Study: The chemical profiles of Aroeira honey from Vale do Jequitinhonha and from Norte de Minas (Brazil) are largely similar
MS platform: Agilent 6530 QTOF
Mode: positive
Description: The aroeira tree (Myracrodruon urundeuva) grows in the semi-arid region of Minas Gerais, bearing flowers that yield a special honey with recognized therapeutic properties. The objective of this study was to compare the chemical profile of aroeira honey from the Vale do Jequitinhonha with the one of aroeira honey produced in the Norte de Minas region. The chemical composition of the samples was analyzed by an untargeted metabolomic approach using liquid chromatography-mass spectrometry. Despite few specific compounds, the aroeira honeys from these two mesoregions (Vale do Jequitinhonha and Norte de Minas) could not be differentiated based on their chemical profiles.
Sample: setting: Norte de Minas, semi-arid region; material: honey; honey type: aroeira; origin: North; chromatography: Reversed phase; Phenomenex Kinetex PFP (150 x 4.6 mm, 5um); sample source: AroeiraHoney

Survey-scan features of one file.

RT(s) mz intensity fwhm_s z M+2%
152 667.248 1.5e3 6 - -
152 471.183 3.2e3 6 - -
152 797.231 1.7e3 7 - -
152 126.056 1.6e3 9 - -
152 147.115 1.1e3 3 - -
152 1481.466 1.1e3 3 - -
153 1157.358 2.9e3 6 1 42
153 1319.408 2.2e3 5 1 58
153 1091.333 1.5e3 6 2 -
153 238.118 1.4e3 8 - -
153 279.125 1.1e3 5 - -
153 828.298 1.0e3 7 - -
153 216.123 2.1e3 5 - -
153 234.134 1.7e3 5 - -
153 1011.306 1.5e3 4 - -
153 937.265 1.2e3 6 - -
153 1001.303 1.2e3 7 1 -
153 759.160 1.0e3 4 - -
154 486.182 3.7e3 21 - -
154 289.056 2.0e3 2 - -
154 1015.308 1.8e3 7 - -
154 338.155 1.6e3 4 - -
154 320.147 1.5e3 4 - -
154 369.084 1.2e3 4 - -
154 1177.354 9.8e2 4 - -
154 397.044 3.8e3 5 - -
154 522.204 3.2e3 5 - -
154 686.202 3.2e3 7 2 -
154 767.229 2.7e3 6 2 -
154 435.634 2.5e3 5 - -
154 848.252 2.5e3 5 2 -
154 361.079 1.8e3 4 - -
154 306.119 1.7e3 6 - -
154 1181.361 1.6e3 6 2 -
154 445.122 1.6e3 3 - -
154 577.108 1.5e3 4 - -
154 440.180 1.3e3 7 - -
154 295.012 1.3e3 4 - -
154 1172.358 1.2e3 8 2 -
154 856.241 1.1e3 6 2 -
154 369.032 1.1e3 4 - -
154 1082.330 1.1e3 5 - -
154 1163.857 1.1e3 5 - -
155 310.097 4.5e3 4 - -
155 277.000 3.4e3 6 - -
155 622.169 2.8e3 4 2 -
155 606.185 2.6e3 4 2 -
155 205.054 2.5e3 3 - -
155 434.119 2.4e3 5 - -
155 939.284 2.3e3 6 - -
155 371.085 2.2e3 4 - -
155 1010.307 2.0e3 5 - -
155 282.073 1.7e3 3 - -
155 694.188 1.7e3 6 - -
155 166.058 1.6e3 7 - -
155 245.058 1.6e3 3 - -
155 871.251 1.5e3 11 - -
155 921.289 1.4e3 3 - -
155 316.114 1.4e3 5 - -
155 110.044 1.3e3 4 - -
155 280.052 1.3e3 3 - -
155 444.166 1.1e3 4 - -
155 412.180 1.0e3 8 - -
155 416.166 4.4e3 4 1 -
155 1019.310 3.4e3 6 2 -
155 687.215 3.2e3 8 2 -
155 420.162 2.6e3 3 - -
155 379.121 2.5e3 4 - -
155 853.257 2.5e3 8 - -
155 532.638 2.4e3 9 - -
155 259.041 2.3e3 4 - -
155 264.078 2.2e3 3 - -
155 866.249 2.1e3 10 - -
155 596.171 2.0e3 5 - -
155 274.078 1.9e3 3 - -
155 155.023 1.6e3 4 - -
155 301.139 1.6e3 5 - -
155 124.995 1.5e3 5 - -
155 210.077 1.5e3 3 - -
155 286.093 1.3e3 4 - -
155 1181.860 1.3e3 5 2 -
155 298.107 1.2e3 7 - -
155 1262.388 1.1e3 7 2 -
155 560.099 1.1e3 5 - -
155 720.140 1.1e3 6 - -
155 1011.818 1.0e3 6 - -
156 356.146 3.1e3 8 - -
156 946.273 2.8e3 6 2 -
156 703.695 2.8e3 3 - -
156 1100.336 2.1e3 7 2 -
156 1027.299 2.0e3 6 - -
156 929.279 2.0e3 6 2 -
156 673.192 1.7e3 3 - -
156 525.655 1.6e3 13 - -
156 930.794 1.4e3 6 - -
156 929.779 1.4e3 7 - -
156 1352.426 1.2e3 4 1 -
156 1108.326 1.2e3 6 2 -
156 217.067 1.2e3 4 - -
156 1027.801 1.1e3 6 - -
156 678.210 1.1e3 6 - -
156 938.285 4.4e3 6 2 -
156 1013.316 4.3e3 8 1 -
156 1190.367 3.0e3 7 2 -
156 1198.356 1.9e3 6 2 -
156 376.158 1.2e3 3 - -
156 711.206 1.1e3 5 - -
156 1183.384 1.1e3 4 - -
156 322.112 1.0e3 6 - -
157 1271.392 1.7e3 4 2 -
157 775.213 1.2e3 7 - -
157 1288.388 3.1e3 5 2 -
157 1175.368 2.1e3 7 - -
157 867.239 1.3e3 9 - -
157 939.786 1.2e3 5 - -
157 1355.433 1.2e3 3 - -
157 783.223 1.0e3 4 - -
157 1337.419 1.0e3 6 - -
158 1272.408 2.2e3 4 2 -
158 783.721 1.7e3 6 - -
158 708.216 1.6e3 5 - -
158 773.107 1.3e3 5 - -
158 602.228 1.2e3 3 - -
158 184.070 1.8e3 5 - -
158 1532.485 1.0e3 3 2 -
159 110.071 3.3e3 8 - -
159 482.185 2.2e3 4 - -
159 649.173 1.1e3 4 - -
159 1117.331 3.4e3 6 2 -
159 1361.425 2.0e3 5 2 -
159 1101.855 1.9e3 6 - -
159 511.124 1.8e3 7 - -
159 1030.818 1.1e3 4 - -
160 865.246 4.3e3 8 2 -
160 1063.263 3.0e3 5 1 28
160 901.211 2.4e3 6 1 -
160 289.051 2.3e3 17 - -
160 849.271 2.0e3 4 - -
160 1083.270 1.9e3 4 - -
160 526.146 1.8e3 8 - -
160 345.103 1.4e3 7 - -
160 866.747 1.1e3 7 - -
160 274.064 1.0e3 3 - -
160 221.019 1.0e3 3 - -
160 703.193 4.5e3 9 1 75
160 614.181 4.5e3 6 2 -
160 111.053 3.6e3 5 - -
160 354.107 3.2e3 7 - -
160 280.095 2.8e3 6 - -
160 613.163 2.0e3 5 2 -
160 696.710 1.5e3 3 - -
160 361.158 1.1e3 8 - -
160 597.687 1.1e3 5 - -
160 1085.257 1.0e3 4 - -
161 508.163 3.5e3 5 - -
161 305.083 3.5e3 25 - -
161 248.114 3.4e3 5 - -
161 439.053 2.9e3 4 - -
161 172.097 2.2e3 4 - -
161 739.157 2.1e3 9 - -
161 436.138 2.1e3 6 - -
161 273.109 2.0e3 5 - -
161 379.033 1.8e3 8 - -
161 246.132 1.7e3 4 - -
161 218.101 1.4e3 3 - -
161 305.133 1.4e3 5 - -
161 387.040 1.3e3 7 - -
161 396.126 1.2e3 2 - -
161 266.121 1.2e3 4 - -
161 549.092 1.0e3 13 - -
161 1089.283 9.9e2 6 - -
161 337.022 3.3e3 12 - -
161 1047.291 2.2e3 5 1 -
161 288.109 2.1e3 7 - -
161 142.086 2.0e3 5 - -
161 174.113 2.0e3 3 - -
161 199.021 2.0e3 10 - -
161 346.110 2.0e3 2 - -
161 453.119 1.9e3 5 - -
161 130.050 1.9e3 4 - -
161 124.076 1.9e3 4 - -
161 423.081 1.8e3 5 - -
161 452.110 1.6e3 11 - -
161 174.045 1.5e3 6 - -
161 379.179 1.5e3 5 - -
161 255.073 1.4e3 7 - -
161 324.124 1.4e3 7 - -
161 407.104 1.3e3 5 - -
161 287.123 1.3e3 4 - -
161 306.118 1.3e3 4 - -
161 169.069 1.3e3 3 - -
161 282.108 1.2e3 6 - -
161 513.122 1.2e3 3 - -
161 511.164 1.0e3 7 - -
162 263.060 4.2e3 11 - -
162 397.043 3.8e3 8 - -
162 444.126 3.7e3 7 2 -
162 289.001 3.0e3 10 - -
162 264.074 2.9e3 9 - -
162 396.186 2.6e3 5 - -
162 394.170 2.5e3 4 - -
162 378.175 2.4e3 8 - -
162 286.130 2.1e3 4 - -
162 264.144 1.8e3 5 - -
162 367.170 1.5e3 5 - -
162 202.107 1.4e3 10 - -
162 188.091 1.3e3 21 - -
162 275.998 1.1e3 4 - -
162 579.100 4.5e3 8 - -
162 664.205 3.6e3 3 - -
162 152.986 3.2e3 27 - -
162 219.018 3.0e3 27 - -
162 158.081 2.6e3 12 - -
162 245.050 2.6e3 6 - -
162 293.170 2.2e3 3 - -
162 146.116 2.0e3 4 - -
162 183.048 1.9e3 7 - -
162 271.041 1.8e3 14 - -
162 243.017 1.8e3 16 - -
162 581.093 1.7e3 9 - -
162 188.970 1.5e3 10 - -
162 361.079 1.5e3 6 - -
162 126.090 1.5e3 4 - -
162 306.154 1.4e3 7 - -
162 140.963 1.4e3 8 - -
162 273.028 1.4e3 9 - -
162 274.130 1.3e3 4 - -
162 275.994 1.2e3 6 - -
162 125.048 1.2e3 3 - -
162 657.071 1.2e3 6 - -
162 298.103 1.2e3 5 - -
162 577.103 1.0e3 6 - -
163 261.029 3.3e3 12 - -
163 245.053 3.0e3 5 - -
163 340.150 2.0e3 2 - -
163 129.071 1.7e3 3 - -
163 211.018 1.7e3 8 - -
163 183.051 1.6e3 10 - -
163 137.015 1.5e3 4 - -
163 155.951 1.3e3 15 - -
163 198.079 1.3e3 4 - -
163 615.183 1.3e3 4 - -
163 114.056 1.2e3 10 - -
163 129.054 1.1e3 6 - -
163 921.217 9.9e2 7 - -
163 247.040 4.1e3 13 - -
163 291.039 2.9e3 21 - -
163 130.086 2.8e3 6 - -
163 110.060 2.2e3 4 - -
163 321.051 2.1e3 12 - -
163 641.099 1.8e3 8 - -
163 301.050 1.5e3 19 - -
163 201.045 1.5e3 6 - -
163 495.019 1.4e3 8 - -
163 168.958 1.4e3 18 - -
163 175.019 1.4e3 7 - -
163 589.128 1.2e3 9 - -
163 396.035 1.1e3 15 - -
163 127.076 1.1e3 5 - -
163 236.990 1.1e3 10 - -
163 595.072 1.0e3 4 - -
163 625.118 1.0e3 3 - -
164 295.011 2.7e3 17 - -
164 112.076 2.4e3 21 - -
164 117.055 1.4e3 9 - -
164 441.090 1.3e3 4 - -
164 369.030 1.3e3 8 - -
164 350.077 1.1e3 10 - -
164 309.011 1.0e3 7 - -
164 102.997 1.0e3 33 - -
164 307.011 3.8e3 14 - -
164 277.050 3.0e3 16 - -
164 759.161 1.7e3 9 - -
164 131.017 1.5e3 11 - -
164 207.027 1.2e3 9 - -
165 198.969 4.6e3 16 - -
165 182.996 4.1e3 20 - -
165 234.990 3.7e3 21 - -
165 433.019 3.3e3 18 1 -
165 167.021 3.1e3 8 - -
165 597.109 2.7e3 19 - -
165 136.048 2.1e3 5 - -
165 126.970 1.8e3 16 - -
165 263.561 1.3e3 3 - -
165 259.080 1.2e3 5 - -
165 331.061 2.4e3 10 - -
165 101.007 1.9e3 15 - -
165 152.023 1.5e3 18 - -
165 192.043 1.3e3 4 - -
165 231.017 1.3e3 10 - -
165 265.073 1.2e3 3 - -
165 453.028 1.2e3 9 - -
165 297.010 1.0e3 3 - -
165 599.108 1.0e3 11 - -
165 146.056 9.8e2 4 - -
166 106.066 4.5e3 4 - -
166 585.114 1.5e3 11 - -
166 187.018 3.8e3 26 - -
166 146.023 2.8e3 15 - -
166 229.029 1.9e3 12 - -
166 182.536 1.5e3 10 - -
166 463.069 1.0e3 13 - -
166 307.104 9.9e2 4 - -
167 542.176 1.6e3 4 - -
167 204.979 1.3e3 6 - -
167 137.019 2.2e3 13 - -
167 230.102 2.0e3 14 - -
167 348.096 2.0e3 5 - -
167 170.034 1.7e3 4 - -
167 310.139 1.2e3 10 - -
167 157.046 1.2e3 4 - -
167 175.016 1.1e3 4 - -
167 161.060 1.1e3 8 - -
167 301.012 1.1e3 8 - -
168 198.090 2.3e3 9 - -
168 140.023 1.5e3 6 - -
168 174.041 1.2e3 4 - -
168 183.027 1.2e3 7 - -
168 144.025 1.2e3 10 - -
168 296.076 4.5e3 6 2 -
168 286.093 1.8e3 18 - -
168 215.015 1.3e3 11 - -
168 129.052 1.1e3 10 - -
168 112.995 1.1e3 7 - -
168 266.076 1.0e3 4 - -
169 215.049 4.4e3 6 - -
169 206.044 4.1e3 6 2 -
169 189.008 4.0e3 7 - -
169 139.039 3.7e3 5 - -
169 125.021 3.3e3 7 - -
169 465.067 2.2e3 7 - -
169 159.022 1.8e3 16 - -
169 219.083 1.8e3 6 - -
169 230.057 1.7e3 4 - -
169 397.095 1.3e3 6 - -
169 283.038 1.2e3 11 - -
169 627.116 1.0e3 6 - -
169 217.033 1.0e3 5 - -
169 292.139 3.6e3 10 - -
169 265.000 2.7e3 7 - -
169 307.061 2.4e3 16 - -
169 110.070 2.2e3 22 - -
169 309.050 2.1e3 11 - -
169 441.178 1.9e3 10 - -
169 295.062 1.7e3 11 - -
169 198.113 1.5e3 13 - -
169 156.958 1.5e3 13 - -
169 175.019 1.5e3 10 - -
169 354.111 1.3e3 4 - -
169 156.020 1.3e3 18 - -
170 145.009 3.1e3 22 - -
170 173.028 3.0e3 13 - -
170 128.986 2.7e3 6 - -
170 170.033 2.4e3 4 - -
170 161.029 2.2e3 17 - -
170 415.101 2.1e3 6 - -
170 417.048 1.9e3 20 - -
170 390.138 1.5e3 5 - -
170 199.059 1.5e3 8 - -
170 423.067 1.1e3 11 - -
170 283.043 1.1e3 7 - -
170 113.060 1.0e3 15 - -
170 329.084 9.9e2 5 - -
170 176.032 9.9e2 4 - -
170 110.047 3.1e3 7 - -
170 203.094 2.3e3 5 - -
170 249.034 2.0e3 10 - -
170 377.102 1.9e3 8 - -
170 133.050 1.8e3 10 - -
170 273.106 1.2e3 5 - -
170 325.109 1.1e3 5 - -
171 169.008 4.0e3 21 - -
171 382.081 2.0e3 8 - -
171 199.018 1.9e3 9 - -
171 252.956 1.8e3 11 - -
171 114.997 1.8e3 17 - -
171 128.953 1.2e3 10 - -
171 223.061 1.1e3 4 - -
171 427.074 1.1e3 28 - -
171 319.058 1.0e3 4 - -
171 381.139 4.2e3 30 - -
171 302.082 1.9e3 7 - -
171 422.166 1.8e3 11 - -
171 205.059 1.6e3 12 - -
171 325.070 1.5e3 10 - -
171 211.019 1.4e3 7 - -
171 479.048 1.4e3 14 - -
171 142.993 1.3e3 10 - -
171 276.145 1.2e3 4 - -
172 296.124 4.1e3 10 1 -
172 171.023 2.0e3 12 - -
172 205.031 1.5e3 18 - -
172 335.130 1.3e3 9 - -
172 283.000 1.2e3 7 - -
172 319.062 1.2e3 6 - -
172 184.972 1.1e3 11 - -
172 368.110 1.0e3 12 - -
172 185.002 1.0e3 5 - -
173 124.991 3.0e3 17 - -
173 279.039 2.8e3 23 - -
